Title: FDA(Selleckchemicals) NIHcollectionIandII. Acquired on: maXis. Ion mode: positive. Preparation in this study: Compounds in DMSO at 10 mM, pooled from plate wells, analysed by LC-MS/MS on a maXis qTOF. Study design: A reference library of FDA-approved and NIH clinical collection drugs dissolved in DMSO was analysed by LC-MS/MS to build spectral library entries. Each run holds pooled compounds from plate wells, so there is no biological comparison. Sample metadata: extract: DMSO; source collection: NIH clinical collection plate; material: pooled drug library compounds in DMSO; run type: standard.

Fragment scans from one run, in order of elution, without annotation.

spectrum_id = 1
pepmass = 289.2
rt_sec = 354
idx	mass/charge	height
1	55.1	3
2	65.7	3
3	73.3	2
4	76.5	2
5	93.0	2
6	121.0	2
7	134.9	2
8	152.2	2
9	156.5	2
10	160.1	2
11	161.1	3
12	176.7	2
13	177.0	9
14	178.0	3
15	204.3	2
16	223.1	2
17	233.1	32
18	234.1	4
19	246.9	2
20	250.0	2
21	251.1	3
22	251.1	2
23	289.0	2
24	289.1	2
25	289.1	2
26	289.2	100
27	289.3	3

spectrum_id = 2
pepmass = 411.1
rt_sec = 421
idx	mass/charge	height
1	90.4	3
2	138.9	4
3	149.0	3
4	225.9	3
5	250.2	3
6	270.8	4
7	284.9	3
8	301.1	2
9	336.9	3
10	371.2	3
11	372.2	3
12	387.1	3
13	390.6	4
14	399.9	3
15	409.1	3
16	411.1	100

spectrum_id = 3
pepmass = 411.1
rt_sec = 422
idx	mass/charge	height
1	111.0	4
2	242.9	4
3	274.9	4
4	293.3	4
5	301.1	8
6	302.1	7
7	344.8	4
8	346.0	4
9	350.8	4
10	368.6	4
11	371.2	5
12	378.2	4
13	409.3	4
14	411.1	100

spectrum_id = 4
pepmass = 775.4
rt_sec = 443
idx	mass/charge	height
1	399.2	100
2	400.2	39
3	401.2	12
4	417.2	5

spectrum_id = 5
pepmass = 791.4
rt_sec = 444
idx	mass/charge	height
1	415.2	100
2	416.2	30
3	417.2	13
4	418.2	4
5	419.2	4

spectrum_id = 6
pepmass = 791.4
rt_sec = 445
idx	mass/charge	height
1	112.0	4
2	149.1	5
3	226.9	5
4	304.2	4
5	411.1	5
6	413.3	5
7	414.3	7
8	415.0	7
9	415.2	100
10	416.2	24
11	417.2	12
12	418.2	7
13	458.2	4
14	485.0	4

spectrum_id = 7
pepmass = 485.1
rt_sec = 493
idx	mass/charge	height
1	86.5	4
2	183.2	4
3	232.1	5
4	319.9	4
5	351.8	5
6	365.9	5
7	374.1	4
8	402.3	4
9	442.2	5
10	459.7	4
11	482.3	4
12	482.8	4
13	483.3	4
14	485.0	4
15	485.1	100

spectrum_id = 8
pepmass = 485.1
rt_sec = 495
idx	mass/charge	height
1	81.4	3
2	104.1	3
3	194.9	3
4	226.9	2
5	265.9	3
6	343.7	3
7	350.2	4
8	362.4	3
9	365.1	3
10	435.7	3
11	441.3	3
12	443.0	3
13	485.1	100
14	485.3	3
15	485.3	3

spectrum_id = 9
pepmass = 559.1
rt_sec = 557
idx	mass/charge	height
1	68.9	3
2	144.1	3
3	218.9	2
4	226.9	4
5	254.1	2
6	261.3	2
7	301.2	2
8	302.2	2
9	323.2	2
10	337.3	2
11	342.1	2
12	345.2	2
13	352.9	2
14	356.9	2
15	369.2	3
16	369.6	3
17	424.3	2
18	424.9	3
19	465.0	2
20	492.2	2
21	515.9	2
22	519.0	2
23	525.3	4
24	555.4	2
25	555.9	3
26	557.0	2
27	559.0	3
28	559.1	100
29	559.3	1
30	559.4	4

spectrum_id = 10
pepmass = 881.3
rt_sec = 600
idx	mass/charge	height
1	117.1	5
2	128.1	8
3	172.0	5
4	172.1	27
5	173.1	8
6	226.9	6
7	228.0	5
8	250.3	5
9	270.0	5
10	286.0	11
11	337.0	4
12	362.3	5
13	362.9	7
14	397.2	5
15	456.7	4
16	471.1	100
17	472.1	23
18	473.1	92
19	474.1	24
20	475.1	14
21	476.1	5
22	512.8	4
23	746.6	4
24	827.8	5
25	836.7	4
26	881.6	6

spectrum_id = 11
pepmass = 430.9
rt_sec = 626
idx	mass/charge	height
1	72.0	4
2	91.0	7
3	159.0	12
4	211.0	8
5	227.0	100
6	227.1	4
7	228.0	5
8	237.1	4
9	250.9	4
10	280.9	4
11	294.9	5
12	311.3	4
13	317.9	4
14	362.9	10
15	429.3	5
16	431.2	4

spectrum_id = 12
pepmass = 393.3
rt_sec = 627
idx	mass/charge	height
1	149.0	6
2	165.1	6
3	192.9	6
4	211.0	7
5	251.0	5
6	255.9	6
7	325.2	6
8	327.2	5
9	369.1	5
10	393.2	6
11	393.3	100

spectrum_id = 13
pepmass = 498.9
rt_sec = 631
idx	mass/charge	height
1	159.0	25
2	182.6	5
3	192.0	5
4	196.7	6
5	209.1	5
6	227.0	100
7	227.6	5
8	228.0	10
9	229.0	5
10	238.9	5
11	242.8	5
12	318.9	5
13	320.9	5
14	362.9	17
15	363.9	6
16	429.2	5
17	430.9	6
18	433.8	5
19	436.4	5
20	460.3	5
21	475.4	5
22	495.3	5
23	496.3	12
24	496.3	10
25	496.8	5
26	497.4	5

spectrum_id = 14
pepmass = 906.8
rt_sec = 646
idx	mass/charge	height
1	159.0	12
2	179.8	7
3	217.1	8
4	226.4	9
5	227.0	100
6	227.0	9
7	242.9	7
8	243.9	9
9	244.9	8
10	294.9	15
11	304.9	11
12	308.9	9
13	362.9	33
14	424.9	7
15	430.8	10
16	430.9	14
17	449.9	10
18	489.9	8
19	498.9	22
20	566.9	7
21	567.9	13
22	634.9	13
23	635.9	5
24	637.9	10
25	702.7	7
26	702.9	17
27	709.5	8
28	770.9	26
29	771.8	8
30	838.8	16
31	839.8	8
32	896.8	8

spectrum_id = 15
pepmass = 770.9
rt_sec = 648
idx	mass/charge	height
1	91.0	4
2	159.0	13
3	160.0	4
4	193.9	5
5	227.0	100
6	228.0	7
7	229.0	4
8	269.9	4
9	271.9	5
10	285.0	4
11	292.0	4
12	298.9	5
13	307.9	4
14	309.5	4
15	311.9	4
16	362.9	27
17	363.9	4
18	364.9	8
19	366.9	4
20	429.8	4
21	430.9	45
22	432.9	7
23	452.9	4
24	468.9	4
25	498.9	45
26	556.9	4
27	566.9	34
28	567.9	5
29	621.4	4
30	631.9	4
31	633.1	5
32	634.9	14
33	637.0	5
34	702.9	15
35	708.1	5
36	770.9	7

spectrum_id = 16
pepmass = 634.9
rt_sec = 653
idx	mass/charge	height
1	101.0	8
2	159.0	31
3	177.0	7
4	227.0	100
5	293.9	6
6	293.9	9
7	294.9	7
8	312.3	7
9	362.9	64
10	363.9	4
11	430.9	60
12	431.9	6
13	432.0	6
14	434.3	6
15	498.9	11
16	566.9	4
17	572.8	6
18	579.4	6
19	632.4	7
20	633.1	5
21	634.9	9
22	635.2	7

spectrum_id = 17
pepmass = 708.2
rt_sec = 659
idx	mass/charge	height
1	159.0	16
2	227.0	28
3	244.0	15
4	313.0	10
5	352.9	16
6	362.9	13
7	363.0	11
8	373.1	10
9	379.9	12
10	396.9	12
11	430.9	9
12	431.9	8
13	433.0	11
14	438.9	10
15	447.9	11
16	448.9	11
17	494.6	11
18	495.3	10
19	536.2	11
20	604.9	10
21	634.9	15
22	642.4	11
23	678.9	12
24	705.2	16
25	705.5	17
26	706.5	16
27	708.2	100

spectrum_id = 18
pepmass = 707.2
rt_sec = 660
idx	mass/charge	height
1	89.8	4
2	159.0	7
3	185.1	4
4	216.9	3
5	227.0	24
6	228.0	4
7	238.9	5
8	243.9	8
9	291.2	4
10	294.9	7
11	301.2	3
12	302.2	4
13	310.9	3
14	360.3	4
15	362.9	6
16	364.9	5
17	371.2	4
18	430.9	10
19	437.9	5
20	481.4	4
21	490.9	4
22	498.9	5
23	498.9	5
24	499.9	4
25	505.9	3
26	557.9	4
27	566.9	3
28	566.9	4
29	567.9	3
30	573.5	5
31	583.9	4
32	636.9	4
33	698.4	3
34	704.5	3
35	705.5	6
36	707.2	100

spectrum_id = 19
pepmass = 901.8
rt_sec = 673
idx	mass/charge	height
1	159.0	27
2	201.0	10
3	215.0	10
4	218.9	10
5	227.0	100
6	287.0	8
7	293.0	7
8	354.9	9
9	362.9	21
10	368.9	8
11	401.9	10
12	421.0	8
13	430.9	12
14	475.0	9
15	490.8	9
16	498.9	10
17	516.9	8
18	525.9	8
19	558.9	8
20	566.9	14
21	567.9	11
22	589.8	9
23	626.8	8
24	628.8	7
25	631.0	9
26	634.9	33
27	700.1	10
28	702.9	15
29	717.4	10
30	766.3	9
31	770.9	26
32	838.8	5

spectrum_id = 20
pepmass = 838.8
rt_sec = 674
idx	mass/charge	height
1	131.6	5
2	157.9	5
3	159.0	11
4	216.9	5
5	218.9	5
6	227.0	100
7	242.9	11
8	294.9	8
9	313.2	5
10	336.9	5
11	353.9	5
12	362.9	20
13	364.9	6
14	430.9	30
15	431.9	5
16	435.0	5
17	437.2	6
18	441.3	5
19	447.9	5
20	464.9	7
21	476.9	5
22	498.9	19
23	499.9	7
24	566.9	59
25	567.9	7
26	634.9	27
27	635.9	7
28	702.9	36
29	703.9	12
30	728.8	5
31	770.8	28
32	795.8	5
33	799.6	9
34	803.8	6
35	823.9	5
36	838.8	10

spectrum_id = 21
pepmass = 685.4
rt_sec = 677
idx	mass/charge	height
1	159.0	5
2	201.0	7
3	227.0	5
4	362.9	5
5	379.9	7
6	381.9	5
7	397.2	5
8	420.9	6
9	430.9	6
10	447.9	5
11	466.2	5
12	685.4	100
13	685.6	4

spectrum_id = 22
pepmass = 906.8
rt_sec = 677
idx	mass/charge	height
1	94.4	8
2	134.9	6
3	157.6	10
4	159.0	18
5	227.0	100
6	228.0	18
7	229.0	9
8	242.9	6
9	246.9	6
10	273.9	7
11	294.9	5
12	303.9	7
13	336.9	6
14	362.9	27
15	363.9	10
16	365.0	6
17	388.9	6
18	404.9	6
19	421.9	8
20	430.9	31
21	498.9	18
22	501.9	6
23	507.8	6
24	557.1	6
25	566.9	9
26	593.4	6
27	609.9	6
28	634.9	28
29	702.9	31
30	703.9	7
31	770.8	22
32	774.8	6
33	838.9	8
34	840.7	6
35	906.6	6
36	906.8	5

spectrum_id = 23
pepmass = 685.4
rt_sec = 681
idx	mass/charge	height
1	159.0	11
2	216.9	6
3	220.9	7
4	227.0	12
5	242.9	9
6	243.9	8
7	295.3	11
8	346.2	10
9	362.9	8
10	379.9	7
11	382.9	7
12	395.3	7
13	414.8	7
14	420.9	8
15	430.9	8
16	457.1	7
17	462.1	9
18	533.0	9
19	540.9	7
20	566.9	9
21	624.9	8
22	662.8	8
23	685.2	7
24	685.4	100

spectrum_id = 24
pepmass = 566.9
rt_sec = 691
idx	mass/charge	height
1	56.0	7
2	91.0	8
3	110.2	6
4	114.3	6
5	122.2	6
6	148.6	7
7	159.0	42
8	162.9	6
9	225.0	6
10	227.0	100
11	228.0	6
12	229.0	9
13	282.3	5
14	283.3	6
15	283.3	7
16	294.9	36
17	351.1	6
18	362.9	39
19	363.9	15
20	430.9	58
21	431.9	8
22	447.9	7
23	471.7	6
24	490.4	7
25	498.9	7
26	533.3	8
27	563.4	6
28	564.4	6
29	566.9	4

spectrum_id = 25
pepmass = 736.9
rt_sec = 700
idx	mass/charge	height
1	128.1	7
2	159.0	7
3	176.0	7
4	218.9	9
5	227.0	100
6	260.9	7
7	266.0	7
8	294.9	12
9	343.9	6
10	362.9	24
11	392.0	7
12	407.4	7
13	422.9	7
14	430.9	25
15	431.9	7
16	432.9	7
17	433.3	8
18	437.2	6
19	447.9	7
20	498.9	22
21	501.0	9
22	502.9	7
23	566.9	13
24	567.9	6
25	599.9	7
26	600.2	7
27	600.9	9
28	634.9	16
29	635.9	7
30	665.6	5
31	667.6	8
32	702.9	14
33	733.5	5
34	734.5	8
35	734.6	7
36	736.5	8

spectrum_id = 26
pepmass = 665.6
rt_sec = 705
idx	mass/charge	height
1	47.0	8
2	121.0	8
3	139.0	8
4	159.0	37
5	227.0	100
6	229.0	9
7	293.2	11
8	311.3	6
9	352.9	7
10	362.9	37
11	364.9	9
12	367.0	10
13	430.9	15
14	487.2	9
15	494.9	8
16	498.9	6
17	532.4	12
18	553.9	10
19	558.8	7
20	566.9	17
21	566.9	9
22	584.9	8
23	601.3	8
24	634.9	8
25	635.9	7
26	650.8	8
27	653.9	9
28	661.0	8
29	662.4	15
30	663.4	8
31	663.5	12
32	665.6	5

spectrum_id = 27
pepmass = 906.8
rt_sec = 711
idx	mass/charge	height
1	126.8	6
2	159.0	12
3	201.0	6
4	227.0	100
5	228.0	10
6	229.6	6
7	241.0	6
8	242.9	7
9	263.1	11
10	271.0	9
11	294.9	14
12	320.5	7
13	353.1	6
14	359.9	6
15	362.9	7
16	362.9	29
17	363.9	10
18	430.9	14
19	431.0	6
20	431.9	6
21	433.8	5
22	498.9	15
23	566.9	21
24	567.9	7
25	631.8	7
26	632.8	6
27	634.9	20
28	636.9	5
29	666.6	6
30	702.9	20
31	703.9	14
32	718.8	5
33	770.9	13
34	772.9	6
35	838.8	15
36	906.8	6

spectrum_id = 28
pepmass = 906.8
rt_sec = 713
idx	mass/charge	height
1	159.0	11
2	160.0	5
3	178.7	6
4	218.9	6
5	227.0	100
6	228.0	6
7	242.9	6
8	334.9	7
9	362.9	45
10	364.9	5
11	366.1	5
12	396.9	5
13	430.9	27
14	437.2	5
15	475.0	6
16	495.4	5
17	498.9	24
18	499.9	5
19	500.9	5
20	566.9	12
21	573.1	5
22	606.9	6
23	634.9	26
24	635.9	7
25	702.9	17
26	703.9	10
27	704.8	5
28	711.1	6
29	770.9	24
30	771.3	6
31	771.9	7
32	771.9	7
33	841.8	7
34	843.0	7
35	906.6	10
36	906.8	5

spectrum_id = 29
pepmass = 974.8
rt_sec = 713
idx	mass/charge	height
1	143.0	6
2	159.0	7
3	216.9	6
4	221.0	5
5	227.0	100
6	227.0	5
7	229.0	7
8	242.9	5
9	294.9	19
10	295.1	5
11	295.9	6
12	352.9	5
13	356.1	5
14	362.9	6
15	362.9	26
16	382.6	6
17	430.9	10
18	431.9	6
19	432.9	5
20	448.9	5
21	498.9	5
22	499.9	6
23	566.9	8
24	634.9	19
25	643.2	5
26	688.5	5
27	692.8	5
28	702.9	21
29	703.9	6
30	770.8	8
31	771.4	5
32	838.8	13
33	839.8	5
34	840.8	5
35	850.9	5
36	907.8	6

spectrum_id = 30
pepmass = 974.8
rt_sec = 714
idx	mass/charge	height
1	135.6	8
2	159.0	18
3	173.1	7
4	227.0	100
5	227.8	8
6	228.0	12
7	294.2	9
8	294.9	15
9	295.1	6
10	352.9	7
11	362.9	53
12	430.9	39
13	431.9	9
14	434.9	8
15	439.2	11
16	466.2	8
17	501.0	7
18	566.9	22
19	624.9	6
20	634.9	10
21	679.9	8
22	692.9	7
23	702.9	49
24	703.9	9
25	737.2	8
26	770.8	27
27	772.8	6
28	777.3	7
29	820.6	7
30	838.8	35
31	839.4	9
32	868.8	7
33	874.3	8
34	906.8	14
35	907.8	8
36	970.5	9

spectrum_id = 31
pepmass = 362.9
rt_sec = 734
idx	mass/charge	height
1	146.0	6
2	153.1	6
3	159.0	79
4	175.1	6
5	193.1	6
6	226.9	7
7	227.0	100
8	228.0	5
9	229.0	6
10	249.2	5
11	294.9	5
12	319.9	6
13	330.2	8
14	361.1	7
15	361.2	4
16	363.1	6
17	363.2	4
18	363.2	18

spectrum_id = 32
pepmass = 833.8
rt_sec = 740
idx	mass/charge	height
1	159.0	32
2	159.0	12
3	218.9	9
4	227.0	100
5	228.0	6
6	229.4	5
7	229.5	6
8	229.5	6
9	242.9	7
10	294.9	13
11	355.1	6
12	362.9	9
13	363.9	7
14	369.2	7
15	420.9	12
16	422.1	7
17	428.9	7
18	430.9	10
19	490.9	7
20	498.9	14
21	529.5	7
22	558.9	10
23	561.8	6
24	566.9	12
25	631.1	7
26	634.9	10
27	654.0	7
28	695.6	7
29	702.9	25
30	732.9	6
31	770.8	12
32	830.6	6
33	833.5	6

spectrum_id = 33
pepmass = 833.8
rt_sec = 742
idx	mass/charge	height
1	159.0	32
2	180.1	9
3	189.2	10
4	218.9	7
5	227.0	100
6	228.0	7
7	242.9	8
8	288.9	7
9	294.9	9
10	303.0	7
11	362.9	15
12	369.4	8
13	420.9	9
14	423.9	9
15	430.9	24
16	472.1	8
17	498.9	7
18	507.2	8
19	556.9	8
20	564.9	8
21	566.5	9
22	566.9	30
23	624.8	5
24	626.9	7
25	634.9	21
26	694.8	7
27	697.1	7
28	702.9	34
29	770.9	7
30	833.5	5

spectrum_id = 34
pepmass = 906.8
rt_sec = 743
idx	mass/charge	height
1	101.4	4
2	159.0	10
3	177.4	5
4	204.1	4
5	216.9	5
6	227.0	100
7	228.0	4
8	294.9	11
9	330.2	5
10	353.9	6
11	362.9	22
12	371.2	5
13	430.9	22
14	498.9	7
15	540.9	4
16	561.9	5
17	566.9	10
18	567.9	6
19	568.9	6
20	634.9	18
21	702.9	26
22	704.5	4
23	770.9	12
24	771.9	5
25	838.8	10
26	839.3	5
27	906.6	6
28	906.8	4

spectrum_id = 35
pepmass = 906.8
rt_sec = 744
idx	mass/charge	height
1	86.7	8
2	93.1	7
3	105.0	6
4	130.1	7
5	159.0	11
6	224.3	6
7	227.0	100
8	228.0	7
9	233.9	6
10	235.1	6
11	237.0	6
12	287.0	6
13	294.9	6
14	339.1	7
15	351.2	6
16	352.9	6
17	362.9	45
18	363.9	7
19	387.0	6
20	422.9	7
21	430.9	22
22	498.9	23
23	510.3	6
24	558.8	6
25	566.9	13
26	567.9	6
27	634.9	31
28	635.9	6
29	702.9	25
30	770.8	23
31	784.8	7
32	804.8	8
33	838.8	9
34	886.8	8
35	904.9	6
36	906.6	7

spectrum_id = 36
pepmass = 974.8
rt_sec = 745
idx	mass/charge	height
1	98.7	7
2	159.0	24
3	173.1	8
4	227.0	100
5	228.0	9
6	257.0	8
7	293.0	7
8	294.9	6
9	311.9	7
10	362.9	47
11	422.9	8
12	430.9	37
13	431.9	7
14	443.9	7
15	447.9	8
16	464.9	7
17	498.9	22
18	566.5	7
19	566.9	22
20	634.9	15
21	635.9	8
22	702.9	38
23	703.9	9
24	704.9	11
25	707.1	7
26	722.4	7
27	747.4	10
28	770.8	35
29	771.9	6
30	837.8	8
31	838.8	32
32	839.3	10
33	847.8	7
34	854.8	7
35	906.8	12
36	911.6	7

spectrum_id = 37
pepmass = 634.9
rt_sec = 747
idx	mass/charge	height
1	63.7	5
2	119.8	7
3	157.0	6
4	159.0	50
5	179.3	6
6	227.0	100
7	227.0	5
8	246.4	4
9	263.1	4
10	283.3	5
11	294.9	4
12	362.9	65
13	364.9	4
14	429.0	5
15	430.9	56
16	431.9	6
17	433.9	4
18	468.3	4
19	496.2	5
20	498.9	12
21	500.9	4
22	534.3	6
23	566.9	7
24	598.9	5
25	634.9	6

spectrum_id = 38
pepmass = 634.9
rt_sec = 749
idx	mass/charge	height
1	59.9	4
2	91.0	5
3	135.0	4
4	151.6	5
5	159.0	34
6	195.6	5
7	227.0	100
8	228.0	5
9	229.0	9
10	294.9	6
11	327.2	6
12	362.9	54
13	363.9	5
14	364.9	6
15	369.9	4
16	402.9	5
17	430.9	66
18	431.9	4
19	498.9	15
20	513.2	6
21	533.3	6
22	566.9	9
23	584.9	5
24	587.0	4
25	630.9	5
26	632.3	6
27	632.4	8
28	632.6	5
29	634.9	6
